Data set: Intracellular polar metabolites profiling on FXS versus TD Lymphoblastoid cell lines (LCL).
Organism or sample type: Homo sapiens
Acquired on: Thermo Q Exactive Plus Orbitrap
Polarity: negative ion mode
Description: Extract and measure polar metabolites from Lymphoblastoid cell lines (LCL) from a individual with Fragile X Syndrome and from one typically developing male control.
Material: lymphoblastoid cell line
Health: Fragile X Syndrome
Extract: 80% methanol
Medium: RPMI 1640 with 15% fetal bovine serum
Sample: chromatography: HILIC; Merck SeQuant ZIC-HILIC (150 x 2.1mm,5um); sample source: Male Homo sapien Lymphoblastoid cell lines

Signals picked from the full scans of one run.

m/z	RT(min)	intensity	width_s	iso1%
172.957	13.08	8.7e4	56	-
193.072	13.08	4.8e4	20	-
191.093	13.08	4.1e4	29	-
196.062	13.08	3.8e4	10	-
122.019	13.10	5.1e4	13	-
72.992	13.10	4.0e4	96	-
195.086	13.13	8.9e4	22	-
98.023	13.18	3.1e5	38	-
129.055	13.18	2.3e5	83	-
205.073	13.18	4.5e4	13	-
165.077	13.18	4.4e4	15	-
137.046	13.18	4.3e4	6	-
135.019	13.18	4.2e4	9	-
230.105	13.18	4.2e4	3	-
131.035	13.20	3.0e5	13	-
91.029	13.20	2.5e5	10	-
122.028	13.20	5.1e4	10	-
93.000	13.20	4.3e4	130	-
157.115	13.22	4.7e4	12	-
115.039	13.25	3.2e5	20	-
101.060	13.25	3.1e5	34	-
117.927	13.25	3.0e5	35	-
151.075	13.25	4.3e4	213	-
78.958	13.27	2.7e5	16	-
88.039	13.27	2.2e5	32	-
71.012	13.27	1.7e5	29	-
84.019	13.32	3.7e4	6	-
91.029	13.35	2.5e5	4	-
138.066	13.37	5.7e4	7	-
161.082	13.37	5.2e4	6	-
117.927	13.39	3.8e5	9	-
74.992	13.39	2.7e5	44	-
122.019	13.42	4.9e4	10	-
157.115	13.42	4.7e4	16	-
84.989	13.44	3.8e4	79	-
71.012	13.47	1.5e5	28	-
116.079	13.49	2.2e5	204	-
152.046	13.49	1.1e5	7	-
210.078	13.49	6.9e4	23	-
146.054	13.49	6.4e4	9	-
193.072	13.49	5.5e4	19	-
165.040	13.49	5.5e4	19	-
183.067	13.49	5.2e4	10	-
200.057	13.49	4.9e4	9	-
153.030	13.49	4.7e4	16	-
135.019	13.49	4.6e4	12	-
164.082	13.49	4.5e4	9	-
191.093	13.49	4.4e4	25	-
176.057	13.49	4.0e4	7	-
131.035	13.52	3.7e5	9	-
98.023	13.52	3.6e5	18	-
91.029	13.52	3.6e5	12	-
136.051	13.52	3.3e5	9	-
82.028	13.52	2.9e5	45	-
108.019	13.52	2.0e5	9	-
93.008	13.52	1.5e5	9	-
160.051	13.52	1.1e5	7	-
94.003	13.52	1.0e5	7	-
135.030	13.52	9.8e4	6	-
138.066	13.52	9.2e4	9	-
150.030	13.52	8.9e4	9	-
116.024	13.52	8.8e4	9	-
158.046	13.52	7.1e4	7	-
191.057	13.52	7.1e4	7	-
140.045	13.52	6.5e4	10	-
160.062	13.52	6.4e4	9	-
178.062	13.52	5.9e4	10	-
147.030	13.52	5.0e4	6	-
174.067	13.52	5.0e4	9	-
110.043	13.52	4.9e4	83	-
132.019	13.52	4.9e4	13	-
200.094	13.52	4.8e4	7	-
159.030	13.52	4.4e4	10	-
135.067	13.52	4.2e4	7	-
203.057	13.52	4.1e4	9	-
143.915	13.54	2.2e5	105	-
101.023	13.54	2.0e5	85	-
122.019	13.57	5.1e4	6	-
78.958	13.59	2.6e5	38	-
112.936	13.61	2.7e5	12	-
98.023	13.64	3.5e5	18	-
134.894	13.64	2.9e5	32	-
91.039	13.64	2.5e5	79	-
74.023	13.64	2.5e5	374	-
75.007	13.64	2.3e5	45	-
137.046	13.64	4.8e4	9	-
161.082	13.64	4.8e4	9	-
98.035	13.64	4.7e4	10	-
115.014	13.64	4.7e4	6	-
200.057	13.64	4.6e4	7	-
124.972	13.64	4.0e4	16	-
156.066	13.64	4.0e4	50	-
73.028	13.66	3.5e5	12	-
91.029	13.66	3.3e5	9	-
115.039	13.66	2.9e5	16	-
131.035	13.66	2.8e5	9	-
80.964	13.66	2.3e5	99	-
190.073	13.66	8.5e4	9	-
196.903	13.66	7.1e4	148	-
160.062	13.66	6.8e4	9	-
135.030	13.66	6.4e4	7	-
196.062	13.66	5.7e4	9	-
213.089	13.66	5.3e4	9	-
174.066	13.66	5.1e4	9	-
122.028	13.66	5.0e4	20	-
174.078	13.66	4.8e4	6	-
212.094	13.66	4.2e4	9	-
204.089	13.66	4.1e4	7	-
117.020	13.66	3.8e4	4	-
168.041	13.66	3.8e4	6	-
122.019	13.71	4.4e4	15	-
114.933	13.74	2.1e5	50	-
122.031	13.74	6.4e4	13	-
90.970	13.76	2.6e5	83	-
157.116	13.78	4.4e4	19	-
152.926	13.78	3.9e4	22	-
73.028	13.81	3.1e5	6	-
115.039	13.81	2.9e5	7	-
122.030	13.83	5.3e4	29	-
84.019	13.83	4.0e4	15	-
272.884	13.84	1.1e5	185	-
122.019	13.88	5.0e4	12	-
146.060	13.88	3.9e4	64	-
74.992	13.91	2.7e5	145	-
141.055	13.91	4.6e4	162	-
181.086	13.91	4.0e4	19	-
98.023	13.93	3.5e5	10	-
71.012	13.93	1.5e5	22	-
200.057	13.95	3.9e4	10	-
91.021	13.98	1.4e5	410	-
167.057	14.05	5.1e4	120	-
157.051	14.08	3.3e5	18	-
133.051	14.08	3.1e5	19	-
159.067	14.08	2.9e5	19	-
175.062	14.08	2.7e5	20	-
150.066	14.08	2.7e5	26	-
130.040	14.08	2.6e5	20	-
186.078	14.08	2.5e5	18	-
93.008	14.08	2.1e5	9	-
189.077	14.08	2.1e5	18	-
187.062	14.08	2.0e5	16	-
162.066	14.08	1.9e5	19	-
202.073	14.08	1.7e5	16	-
172.062	14.08	1.7e5	19	-
164.046	14.08	1.7e5	7	-
160.051	14.08	1.6e5	18	-
119.024	14.08	1.5e5	16	-
152.046	14.08	1.5e5	9	-
190.073	14.08	1.5e5	16	-
173.046	14.08	1.5e5	20	-
150.030	14.08	1.4e5	15	-
144.056	14.08	1.4e5	20	-
198.078	14.08	1.3e5	20	-
146.035	14.08	1.3e5	19	-
133.040	14.08	1.2e5	16	-
160.062	14.08	1.2e5	6	-
146.071	14.08	1.2e5	19	-
216.089	14.08	1.2e5	18	-
201.078	14.08	1.1e5	19	-
120.019	14.08	1.1e5	9	-
158.046	14.08	1.1e5	19	-
214.073	14.08	1.0e5	23	-
116.024	14.08	9.8e4	18	-
161.082	14.08	9.5e4	13	-
184.062	14.08	9.4e4	19	-
188.057	14.08	9.4e4	20	-
205.073	14.08	9.1e4	16	-
191.057	14.08	8.9e4	20	-
178.061	14.08	8.6e4	20	-
225.089	14.08	8.4e4	7	-
176.046	14.08	8.3e4	15	-
203.093	14.08	8.0e4	6	-
210.078	14.08	7.9e4	18	-
165.077	14.08	7.8e4	7	-
228.089	14.08	7.6e4	18	-
200.094	14.08	7.3e4	9	-
135.019	14.08	6.8e4	16	-
212.094	14.08	6.6e4	18	-
174.078	14.08	6.6e4	7	-
204.088	14.08	6.5e4	18	-
174.067	14.08	6.3e4	19	-
241.084	14.08	6.3e4	3	-
203.057	14.08	6.1e4	19	-
232.084	14.08	6.1e4	3	-
158.035	14.08	6.1e4	9	-
213.089	14.08	6.0e4	23	-
185.046	14.08	6.0e4	6	-
156.056	14.08	6.0e4	7	-
199.062	14.08	5.8e4	7	-
183.067	14.08	5.8e4	20	-
154.061	14.08	5.7e4	15	-
165.041	14.08	5.6e4	13	-
98.035	14.08	5.3e4	22	-
217.073	14.08	5.3e4	7	-
153.030	14.08	5.2e4	29	-
211.073	14.08	5.1e4	15	-
230.068	14.08	4.7e4	6	-
220.084	14.08	4.2e4	7	-
237.089	14.08	4.1e4	8	-
141.066	14.08	3.9e4	9	-
